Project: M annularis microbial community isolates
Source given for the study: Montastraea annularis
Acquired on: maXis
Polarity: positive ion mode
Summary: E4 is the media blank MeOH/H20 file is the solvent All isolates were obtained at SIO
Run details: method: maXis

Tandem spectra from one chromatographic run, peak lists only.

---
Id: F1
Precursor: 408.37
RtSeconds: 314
ions:
  391.45: 562
  369.16: 438
  368.20: 467
  359.86: 467
  359.24: 609
  357.86: 1000
  345.91: 638
  339.89: 486
  335.91: 543
  320.92: 495
  319.40: 505
  318.90: 448
  297.90: 457
  241.95: 495

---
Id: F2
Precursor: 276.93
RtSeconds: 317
ions:
  262.93: 135
  261.95: 133
  257.96: 170
  252.96: 155
  235.95: 264
  234.95: 1000
  230.93: 172
  216.95: 207
  215.95: 144
  200.93: 131
  198.96: 352
  198.93: 463
  180.95: 345
  134.94: 236

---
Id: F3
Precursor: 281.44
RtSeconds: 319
ions:
  270.42: 454
  267.93: 296
  264.59: 275
  260.97: 271
  260.91: 1000
  256.45: 296
  251.93: 260
  249.90: 322
  242.91: 260
  241.91: 271
  237.93: 296
  234.90: 275
  231.43: 286
  224.89: 255

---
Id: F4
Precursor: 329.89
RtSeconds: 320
ions:
  318.21: 557
  308.91: 417
  300.89: 1000
  300.40: 496
  295.08: 469
  294.42: 461
  290.98: 461
  288.93: 496
  277.91: 409
  269.92: 417
  269.44: 469
  264.91: 348
  231.12: 374
  222.43: 374

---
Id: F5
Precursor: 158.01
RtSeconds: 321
ions:
  156.49: 221
  144.98: 193
  143.48: 238
  134.48: 246
  133.98: 1000
  133.95: 180
  124.98: 521
  118.95: 188
  117.47: 184
  116.47: 221
  115.97: 209
  106.99: 856
  103.78: 197
  97.96: 188

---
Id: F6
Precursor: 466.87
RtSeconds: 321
ions:
  450.20: 550
  428.86: 1000
  413.48: 540
  401.16: 510
  384.55: 570
  370.88: 430
  368.88: 430
  362.40: 680
  341.32: 590
  337.50: 460
  313.27: 480
  302.42: 450
  294.92: 490
  284.88: 580

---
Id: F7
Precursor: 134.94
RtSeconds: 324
ions:
  134.94: 839
  124.97: 1000
  116.77: 742
  115.97: 629
  106.96: 903
  97.96: 855

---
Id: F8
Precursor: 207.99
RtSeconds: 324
ions:
  200.72: 381
  194.95: 396
  186.97: 374
  185.97: 388
  183.97: 410
  175.96: 388
  174.99: 525
  166.95: 360
  161.96: 360
  152.95: 360
  144.00: 410
  134.95: 489
  134.49: 374
  120.96: 1000

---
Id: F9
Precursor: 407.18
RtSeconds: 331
ions:
  407.18: 1000
  391.42: 378
  365.90: 363
  364.39: 370
  362.51: 393
  359.37: 511
  353.86: 415
  333.57: 393
  320.84: 400
  317.88: 430
  242.93: 363
  233.43: 378
  232.93: 430
  151.00: 407

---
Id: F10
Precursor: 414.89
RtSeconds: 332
ions:
  413.27: 461
  393.86: 480
  392.86: 1000
  366.53: 608
  365.60: 706
  359.53: 618
  350.89: 471
  338.86: 461
  337.88: 451
  322.34: 471
  310.83: 588
  296.04: 500
  291.86: 520
  250.94: 490

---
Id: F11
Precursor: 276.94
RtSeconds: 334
ions:
  268.89: 144
  257.97: 263
  252.96: 260
  252.92: 144
  236.95: 211
  234.95: 1000
  217.95: 144
  216.94: 603
  208.93: 144
  198.93: 446
  194.91: 152
  183.91: 250
  182.90: 162
  170.96: 198

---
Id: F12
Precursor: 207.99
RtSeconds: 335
ions:
  191.46: 360
  184.97: 823
  181.45: 311
  176.46: 311
  175.96: 591
  173.47: 396
  169.96: 396
  166.96: 561
  162.46: 323
  156.97: 866
  138.96: 329
  125.99: 1000
  124.50: 311
  103.65: 329

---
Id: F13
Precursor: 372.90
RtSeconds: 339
ions:
  372.90: 301
  370.86: 215
  354.88: 1000
  351.87: 245
  351.53: 215
  350.87: 245
  336.88: 279
  334.89: 223
  331.54: 301
  330.39: 271
  304.50: 215
  294.90: 227
  279.89: 236
  259.87: 249

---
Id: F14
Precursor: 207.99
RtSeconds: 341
ions:
  207.99: 467
  204.48: 685
  184.97: 793
  183.96: 554
  178.45: 467
  176.98: 457
  175.96: 598
  175.47: 511
  174.49: 511
  174.43: 565
  167.06: 467
  166.96: 500
  156.98: 641
  138.96: 1000

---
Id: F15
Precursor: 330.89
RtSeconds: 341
ions:
  322.38: 549
  312.93: 569
  310.89: 569
  308.89: 608
  296.92: 559
  290.90: 549
  285.39: 520
  272.05: 588
  261.43: 539
  252.91: 598
  245.87: 1000
  244.88: 588
  188.13: 579
  163.11: 569

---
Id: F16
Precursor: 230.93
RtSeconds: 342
ions:
  229.14: 492
  221.92: 438
  214.92: 1000
  208.93: 408
  207.94: 369
  201.47: 415
  195.92: 377
  191.95: 408
  184.96: 400
  182.94: 469
  175.96: 438
  164.98: 400
  143.99: 415
  134.94: 369

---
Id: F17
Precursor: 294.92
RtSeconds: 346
ions:
  283.93: 455
  283.41: 536
  270.42: 491
  269.92: 1000
  265.18: 582
  262.42: 800
  261.45: 464
  250.72: 500
  233.91: 491
  232.93: 809
  214.92: 527
  152.96: 791
  136.09: 591
  134.94: 455

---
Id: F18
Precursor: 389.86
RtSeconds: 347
ions:
  387.74: 491
  373.15: 482
  372.90: 527
  371.18: 482
  364.91: 1000
  360.38: 527
  359.36: 455
  339.24: 464
  329.89: 544
  328.87: 634
  311.51: 581
  282.89: 482
  280.88: 527
  254.88: 447

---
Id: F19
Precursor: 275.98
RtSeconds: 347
ions:
  273.40: 186
  257.97: 290
  257.11: 186
  256.27: 171
  252.96: 402
  235.96: 180
  234.95: 1000
  216.97: 235
  216.94: 445
  198.96: 265
  198.93: 512
  198.39: 189
  180.95: 399
  134.94: 183

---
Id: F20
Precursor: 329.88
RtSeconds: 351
ions:
  314.89: 408
  312.92: 466
  299.91: 515
  293.99: 417
  293.42: 602
  291.90: 553
  290.90: 1000
  289.91: 466
  273.39: 515
  263.91: 398
  254.88: 612
  234.86: 398
  189.08: 398
  179.06: 447

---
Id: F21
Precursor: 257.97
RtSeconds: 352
ions:
  257.96: 730
  256.26: 337
  252.95: 491
  243.94: 429
  236.94: 344
  235.45: 393
  234.95: 810
  230.41: 350
  223.94: 344
  220.93: 362
  217.94: 337
  216.94: 1000
  214.75: 350
  192.90: 362

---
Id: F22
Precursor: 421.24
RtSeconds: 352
ions:
  421.23: 1000
  413.21: 325
  400.84: 355
  387.84: 308
  371.19: 355
  366.15: 296
  362.88: 284
  359.88: 343
  352.87: 302
  329.90: 314
  317.88: 302
  297.89: 302
  284.08: 284
  221.06: 420

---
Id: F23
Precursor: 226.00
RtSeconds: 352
ions:
  221.15: 220
  214.12: 289
  201.02: 220
  200.95: 266
  198.13: 252
  197.95: 252
  189.13: 252
  184.97: 1000
  182.12: 243
  174.99: 293
  166.96: 449
  156.98: 326
  138.96: 353
  101.95: 408

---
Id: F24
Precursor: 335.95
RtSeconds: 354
ions:
  332.90: 244
  314.93: 310
  313.89: 355
  310.01: 350
  309.24: 300
  305.21: 244
  304.88: 234
  294.91: 1000
  292.40: 228
  251.04: 223
  247.88: 254
  234.96: 264
  220.31: 228
  218.88: 234

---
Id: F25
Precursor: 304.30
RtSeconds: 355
ions:
  304.30: 1000
  294.43: 593
  281.44: 549
  275.91: 648
  270.58: 780
  269.96: 527
  269.10: 615
  263.93: 659
  263.90: 714
  247.91: 626
  228.88: 593
  224.92: 604
  191.94: 539
  147.74: 648

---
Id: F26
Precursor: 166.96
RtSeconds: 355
ions:
  163.03: 274
  162.01: 217
  153.97: 357
  147.19: 223
  145.06: 350
  144.00: 344
  138.95: 172
  135.97: 306
  132.63: 357
  125.99: 1000
  124.97: 312
  116.47: 261
  115.97: 357
  97.96: 471

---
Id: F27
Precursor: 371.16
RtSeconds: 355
ions:
  355.90: 440
  352.20: 542
  342.59: 413
  336.88: 1000
  329.89: 504
  326.06: 569
  323.90: 486
  320.87: 422
  316.65: 486
  283.42: 495
  263.88: 449
  263.85: 495
  195.69: 449
  185.82: 532

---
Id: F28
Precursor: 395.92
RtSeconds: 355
ions:
  372.86: 554
  366.87: 489
  364.55: 522
  361.90: 565
  359.89: 1000
  359.39: 587
  355.85: 663
  353.34: 489
  330.88: 630
  327.88: 641
  326.34: 543
  302.50: 620
  287.36: 576
  273.39: 478

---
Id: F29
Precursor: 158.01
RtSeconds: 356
ions:
  142.99: 680
  134.94: 243
  133.98: 1000
  133.47: 243
  132.98: 282
  129.95: 254
  127.48: 348
  125.97: 260
  125.47: 265
  117.96: 254
  116.98: 552
  115.97: 238
  106.99: 912
  106.96: 354

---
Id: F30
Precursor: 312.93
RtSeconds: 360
ions:
  295.92: 286
  294.92: 1000
  289.91: 238
  276.91: 480
  270.93: 260
  268.91: 238
  263.88: 264
  258.90: 322
  239.94: 286
  230.89: 242
  230.63: 242
  222.91: 225
  158.12: 238
  154.99: 242
